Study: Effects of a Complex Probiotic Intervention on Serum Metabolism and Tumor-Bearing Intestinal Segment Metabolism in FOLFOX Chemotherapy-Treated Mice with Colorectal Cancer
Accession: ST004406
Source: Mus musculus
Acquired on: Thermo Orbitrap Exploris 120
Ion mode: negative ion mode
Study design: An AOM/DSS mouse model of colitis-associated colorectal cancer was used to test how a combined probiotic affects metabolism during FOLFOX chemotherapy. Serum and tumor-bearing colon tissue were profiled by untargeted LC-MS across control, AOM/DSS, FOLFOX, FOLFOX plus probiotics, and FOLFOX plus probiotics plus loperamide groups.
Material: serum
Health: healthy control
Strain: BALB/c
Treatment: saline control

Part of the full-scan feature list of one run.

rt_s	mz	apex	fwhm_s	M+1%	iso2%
41	377.232	6.0e5	4	-	-
41	391.284	5.4e5	7	-	-
41	423.165	5.3e5	3	-	-
41	461.237	5.2e5	8	-	-
41	407.278	5.1e5	5	-	-
41	309.081	4.8e5	4	-	-
41	250.144	3.8e5	4	-	-
41	789.504	3.3e5	7	-	-
41	214.019	3.1e5	7	-	-
41	224.128	3.0e5	5	-	-
42	369.299	1.4e6	4	-	-
42	531.271	1.2e6	8	-	-
42	250.111	1.1e6	5	-	-
42	914.549	1.0e6	5	59	-
42	984.624	9.5e5	3	-	-
42	270.170	8.7e5	6	-	-
42	337.149	6.5e5	5	-	-
42	513.269	6.4e5	6	-	-
42	186.055	6.1e5	3	-	-
42	335.133	5.2e5	4	-	-
42	986.633	5.1e5	4	-	-
42	942.581	4.0e5	6	-	-
42	448.218	3.4e5	5	-	-
42	960.614	2.9e5	5	-	-
42	187.133	1.2e6	5	-	-
42	263.043	1.1e6	4	-	-
42	926.609	8.0e5	5	-	-
42	185.017	7.9e5	10	-	-
42	871.686	6.6e5	9	61	-
42	296.061	5.9e5	5	-	-
42	331.077	5.1e5	3	-	-
42	794.538	2.8e5	5	-	-
42	447.204	2.7e5	8	-	-
43	247.133	7.5e5	4	-	-
43	435.222	7.0e5	4	-	-
43	290.062	6.7e5	5	-	-
43	568.311	6.6e5	4	-	-
43	403.159	6.2e5	6	-	-
43	425.180	4.8e5	4	-	-
43	857.515	4.2e5	10	-	-
43	229.143	4.0e5	6	-	-
43	232.924	2.7e5	3	-	-
43	535.302	2.4e5	4	-	-
43	959.601	1.6e5	4	-	-
44	255.159	1.6e6	8	15	-
44	901.541	6.7e5	28	-	-
44	172.957	5.8e5	6	-	-
44	277.073	5.0e5	3	-	-
44	151.061	4.9e5	5	-	-
44	250.967	3.5e5	5	-	-
44	172.990	3.1e5	5	-	-
44	367.284	2.7e5	3	-	-
44	457.256	2.6e5	3	-	-
44	91.040	2.4e5	3	-	-
44	103.040	2.1e5	5	-	-
44	223.027	1.6e5	11	-	-
44	180.033	9.0e5	10	-	-
44	313.092	4.8e5	5	-	-
44	399.252	4.0e5	5	-	-
44	267.071	3.4e5	13	-	-
44	753.454	3.1e5	16	57	-
44	511.303	2.8e5	8	-	-
44	765.456	2.6e5	15	-	-
44	309.117	2.3e5	4	-	-
44	88.004	2.2e5	8	-	-
45	140.010	5.7e5	5	-	-
45	315.082	3.5e5	3	-	-
45	843.549	3.0e5	11	-	-
45	135.045	2.7e5	6	-	-
45	183.015	1.7e5	4	-	-
45	97.004	1.3e5	3	-	-
45	249.061	1.2e5	6	-	-
46	751.440	6.4e5	17	49	-
46	172.036	1.7e5	3	-	-
46	881.516	1.7e5	18	-	-
46	537.287	4.5e5	4	-	-
46	355.284	2.4e5	3	-	-
46	281.138	2.3e5	3	-	-
46	920.596	2.1e5	8	-	-
46	860.602	2.0e5	7	-	-
46	927.572	1.9e5	7	-	-
46	93.841	1.6e5	9	-	-
46	471.222	1.5e5	11	-	-
46	149.944	1.3e5	19	-	-
47	266.059	1.2e6	12	23	-
47	868.564	6.6e5	10	-	-
47	211.133	6.2e5	5	-	-
47	870.577	5.5e5	9	85	-
47	892.561	2.8e5	9	55	-
47	778.532	2.6e5	9	-	-
47	87.001	2.5e5	10	-	-
47	389.180	2.3e5	5	-	-
47	894.577	2.1e5	9	51	-
47	777.455	1.5e5	25	-	-
47	807.516	1.4e5	4	-	-
47	789.572	1.2e5	6	-	-
47	96.956	9.9e4	7	-	-
48	896.598	6.3e5	11	-	-
48	315.216	8.6e5	5	16	-
48	218.045	6.9e5	17	-	-
48	849.595	3.4e5	13	36	-
48	484.273	2.5e5	17	-	-
48	86.987	1.8e5	12	-	-
48	137.035	1.2e5	3	-	-
48	417.320	1.2e5	5	-	-
48	500.291	1.0e5	3	-	-
49	255.046	1.6e6	25	8	-
49	287.015	9.2e5	5	-	-
49	87.005	8.9e5	5	-	-
49	869.565	3.9e5	10	-	-
49	127.001	3.4e5	13	-	-
49	445.294	3.3e5	4	-	-
49	834.582	3.2e5	11	67	-
49	956.576	1.5e5	6	91	-
49	165.019	1.4e5	18	-	-
49	393.262	9.9e4	5	-	-
50	353.232	7.9e5	6	28	-
50	239.092	4.7e5	4	-	-
50	184.985	4.6e5	18	-	-
50	954.560	2.4e5	5	47	-
50	157.050	2.4e5	9	-	-
50	982.595	1.9e5	5	58	-
50	823.574	1.7e5	9	-	-
50	591.352	1.6e5	15	-	-
50	254.014	1.3e5	17	-	-
50	344.959	1.1e5	5	-	-
50	252.071	1.1e5	6	-	-
50	347.185	9.8e4	3	-	-
50	184.051	9.5e4	7	-	-
50	973.555	8.4e4	5	-	-
50	369.227	1.7e6	5	20	-
50	359.188	3.9e5	3	-	-
50	375.180	3.8e5	20	-	-
50	443.315	3.8e5	5	-	-
50	897.602	3.7e5	9	49	-
50	321.137	3.2e5	5	-	-
50	875.616	3.1e5	9	46	-
50	899.680	2.9e5	10	63	-
50	417.138	2.3e5	4	-	-
50	313.201	2.2e5	4	-	-
50	87.029	2.2e5	11	-	-
50	832.564	1.7e5	11	-	-
50	363.251	1.7e5	10	-	-
50	518.391	1.6e5	7	-	-
50	162.939	1.6e5	7	-	-
50	87.019	1.3e5	5	-	-
50	241.038	1.2e5	23	-	-
50	609.471	1.2e5	3	-	-
50	507.367	1.1e5	3	-	-
50	175.941	1.1e5	6	-	-
51	339.253	1.3e6	3	-	-
51	146.965	1.1e6	9	-	-
51	87.045	9.4e5	2	-	-
51	99.008	9.3e5	6	-	-
51	335.221	6.8e5	6	24	-
51	363.072	3.4e5	13	-	-
51	112.015	3.1e5	5	-	-
51	143.071	2.9e5	3	-	-
51	135.066	2.5e5	5	-	-
51	250.056	2.1e5	11	-	-
51	432.222	2.0e5	8	-	-
51	278.051	1.8e5	12	-	-
51	327.180	1.7e5	6	-	-
51	515.372	1.6e5	3	-	-
51	295.066	1.5e5	5	-	-
51	144.967	1.3e5	9	-	-
51	155.020	1.2e5	3	-	-
51	311.222	1.2e5	4	-	-
51	257.014	1.2e5	3	-	-
51	535.302	1.2e5	7	-	-
51	417.299	1.1e5	5	-	-
51	591.461	1.0e5	4	-	-
51	234.962	9.1e4	3	-	-
52	169.011	1.8e6	17	-	-
52	212.980	1.3e6	9	8	9
52	174.055	9.0e5	2	-	-
52	325.237	8.3e5	2	-	-
52	171.986	5.7e5	9	-	-
52	331.190	3.9e5	3	-	-
52	227.091	3.8e5	3	-	-
52	235.045	3.1e5	11	-	-
52	195.087	3.0e5	5	-	-
52	595.492	2.1e5	7	-	-
52	577.373	2.0e5	19	-	-
52	365.088	1.8e5	11	-	-
52	229.019	1.5e5	10	-	-
52	265.074	1.4e5	11	-	-
52	279.009	9.7e4	5	-	-
52	218.988	8.4e4	7	-	-
52	200.128	6.1e5	19	-	-
52	272.992	4.2e5	9	-	-
52	329.232	4.0e5	5	-	-
52	327.253	3.9e5	3	-	-
52	555.315	3.8e5	6	26	-
52	300.987	3.0e5	7	-	-
52	307.004	2.6e5	7	-	-
52	187.960	2.3e5	9	-	-
52	322.977	1.6e5	5	-	-
52	432.975	1.3e5	4	-	-
52	219.049	9.8e4	11	-	-
53	257.175	1.8e6	3	16	-
53	117.055	9.8e5	2	-	-
53	435.222	1.9e5	3	-	-
53	345.093	1.8e5	5	-	-
54	259.190	5.9e5	3	-	-
54	244.997	5.6e5	16	-	-
54	173.118	4.9e5	6	-	-
54	417.025	3.3e5	5	-	-
54	389.107	3.2e5	3	-	-
54	361.113	2.9e5	5	-	-
54	287.185	2.7e5	4	-	-
54	190.050	1.1e5	18	-	-
54	301.091	3.2e5	5	-	-
54	257.077	2.6e5	5	-	-
54	433.001	2.2e5	7	-	-
54	972.598	1.3e5	5	-	-
54	233.154	1.2e5	23	-	-
54	398.933	1.1e5	9	-	-
55	956.603	1.2e6	6	44	22
55	391.284	1.1e6	4	23	-
55	569.331	4.8e5	4	40	-
55	179.996	3.2e5	19	-	-
55	479.299	2.6e5	5	-	-
55	377.052	2.5e5	8	-	-
55	294.929	2.5e5	11	-	-
55	186.987	2.4e5	11	-	-
55	127.014	2.3e5	6	-	-
55	411.009	2.1e5	7	-	-
55	324.064	2.0e5	11	-	-
55	377.195	1.9e5	11	-	-
55	296.926	1.7e5	11	-	-
55	683.099	1.6e5	22	-	-
55	395.169	1.6e5	15	-	-
55	1004.602	1.1e5	4	-	-
55	475.009	1.0e5	6	-	-
55	374.980	1.0e5	6	-	-
55	329.010	9.1e4	7	-	-
56	982.621	1.6e6	6	51	28
56	669.019	8.8e5	4	29	-
56	297.982	7.9e5	9	-	-
56	323.002	7.5e5	7	15	-
56	533.976	5.3e5	6	21	20
56	285.963	5.2e5	6	-	-
56	121.999	4.7e5	5	-	-
56	139.001	4.4e5	6	-	-
56	483.271	4.4e5	21	-	-
56	1006.619	3.8e5	7	59	-
56	980.603	3.3e5	6	50	-
56	873.065	3.2e5	5	-	-
56	1009.704	3.0e5	7	62	-
56	335.078	2.9e5	12	-	-
56	738.023	2.7e5	5	-	-
56	930.592	2.3e5	6	-	-
56	753.996	2.1e5	5	-	-
56	558.996	1.8e5	5	-	-
56	117.928	1.8e5	26	-	-
56	411.039	1.6e5	8	-	-
56	389.031	1.5e5	6	-	-
56	87.016	1.5e5	5	-	-
56	974.016	1.5e5	3	-	-
56	295.007	1.3e5	9	-	-
56	296.956	1.3e5	3	-	-
56	135.045	1.1e5	14	-	-
56	521.032	1.1e5	4	-	-
56	334.082	1.0e5	10	-	-
56	390.089	1.0e5	6	-	-
56	248.972	9.1e4	17	-	-
56	634.927	8.5e4	5	-	-
56	154.025	1.9e6	7	6	-
56	518.002	1.4e6	6	18	10
56	617.271	1.2e6	17	31	-
56	502.028	8.7e5	7	19	-
56	527.049	5.9e5	5	-	-
56	978.590	5.5e5	7	55	-
56	543.022	5.5e5	5	17	-
56	179.988	4.9e5	31	-	-
56	281.088	3.6e5	7	-	-
56	205.159	3.4e5	23	-	-
56	889.039	2.7e5	3	-	-
56	287.961	2.5e5	6	-	-
56	254.989	2.1e5	9	-	-
56	440.060	2.0e5	7	-	-
56	618.953	1.9e5	7	-	-
56	857.091	1.7e5	3	-	-
56	456.990	1.5e5	5	-	-
56	490.983	1.2e5	5	-	-
56	863.561	1.2e5	15	-	-
56	852.536	1.2e5	18	-	-
56	390.954	1.2e5	6	-	-
56	631.056	1.2e5	3	-	-
56	515.027	1.1e5	4	-	-
56	114.019	1.1e5	12	-	-
56	882.546	1.1e5	11	-	-
56	722.048	1.1e5	4	-	-
56	422.981	9.8e4	5	-	-
56	1007.689	9.5e4	4	-	-
56	253.030	9.0e4	9	-	-
57	279.034	7.1e5	9	-	-
57	424.086	3.8e5	7	-	-
57	902.543	3.6e5	22	-	-
57	308.032	3.3e5	7	-	-
57	164.056	1.8e5	4	-	-
57	1002.591	1.8e5	7	-	-
57	355.019	1.7e5	7	-	-
57	172.040	1.7e5	13	-	-
57	383.015	1.6e5	6	-	-
57	335.151	1.2e5	14	-	-
57	118.992	1.1e5	23	-	-
57	186.055	1.0e5	13	-	-
57	137.024	9.2e4	18	-	-
57	789.504	9.2e4	11	-	-
57	350.088	8.1e4	7	-	-
58	602.979	2.6e5	7	-	-
58	192.051	2.5e5	3	-	-
58	378.084	2.4e5	9	-	-
58	130.022	1.8e5	22	-	-
58	375.078	1.4e5	5	-	-
58	130.087	1.3e5	21	-	-
58	112.051	1.2e5	17	-	-
58	375.253	8.7e4	5	-	-
58	111.008	8.0e4	15	-	-
58	149.027	2.2e5	14	-	-
58	382.959	1.8e5	10	-	-
58	97.040	1.6e5	21	-	-
58	198.113	1.4e5	13	-	-
58	619.280	1.3e5	20	-	-
58	344.984	1.2e5	8	-	-
58	128.046	1.2e5	8	-	-
58	194.045	1.2e5	17	-	-
58	82.954	9.8e4	6	-	-
58	154.947	9.4e4	13	-	-
58	76.970	8.0e4	10	-	-
59	846.620	3.8e5	16	-	-
59	138.019	1.9e5	23	-	-
59	296.984	1.5e5	9	-	-
59	366.985	1.4e5	10	-	-
59	297.152	9.8e4	23	-	-
59	483.910	9.7e4	7	-	-
59	578.376	8.0e4	9	-	-
59	165.040	7.4e4	8	-	-
60	382.113	4.8e5	11	-	-
60	290.087	1.7e5	4	-	-
60	206.048	1.6e5	12	-	-
60	314.063	1.6e5	14	-	-
60	860.534	1.5e5	21	-	-
60	583.224	1.3e5	5	-	-
60	238.048	1.2e5	5	-	-
60	341.109	1.0e5	3	-	-
60	281.013	9.1e4	4	-	-
60	262.092	9.0e4	5	-	-
60	151.061	8.8e4	7	-	-
60	467.936	7.6e4	5	-	-
60	337.075	7.6e4	5	-	-
60	718.536	6.6e4	3	-	-
60	202.071	8.0e5	6	-	-
60	265.066	1.7e5	5	-	-
60	171.052	1.6e5	11	-	-
60	162.982	1.4e5	27	-	-
60	128.035	1.2e5	23	-	-
60	514.323	1.1e5	6	-	-
60	304.235	9.6e4	10	-	-
60	302.042	9.0e4	6	-	-
60	116.035	9.0e4	9	-	-
60	187.051	8.3e4	9	-	-
60	267.089	6.6e4	4	-	-
61	205.069	5.5e5	13	-	-
61	445.206	2.8e5	6	-	-
61	206.012	2.0e5	29	-	-
61	125.024	1.6e5	9	-	-
61	364.220	1.4e5	15	-	-
61	448.181	1.3e5	6	-	-
61	227.052	1.2e5	9	-	-
61	158.988	1.1e5	11	-	-
61	199.169	1.0e5	21	-	-
61	519.403	9.8e4	13	-	-
61	397.124	9.5e4	11	-	-
61	144.030	8.7e4	13	-	-
61	190.035	7.5e4	4	-	-
61	467.372	7.1e4	4	-	-
62	267.107	5.2e5	7	-	-
62	480.308	3.0e5	11	-	-
62	286.068	1.9e5	9	-	-
62	380.087	1.8e5	5	-	-
62	188.034	1.3e5	17	-	-
62	173.008	9.3e4	11	-	-
62	257.238	9.3e4	13	-	-
62	167.061	8.0e4	8	-	-
62	137.986	5.7e5	25	-	-
62	145.050	2.0e5	7	-	-
62	143.071	1.4e5	12	-	-
62	191.082	1.4e5	5	-	-
62	153.016	1.1e5	7	-	-
62	363.251	1.1e5	9	-	-
62	331.190	1.0e5	8	-	-
62	148.040	7.8e4	8	-	-
63	363.217	5.6e5	16	-	-
63	295.102	4.5e5	10	-	-
63	235.973	2.7e5	14	-	-
63	118.059	2.7e5	14	-	-
63	270.064	2.2e5	5	-	-
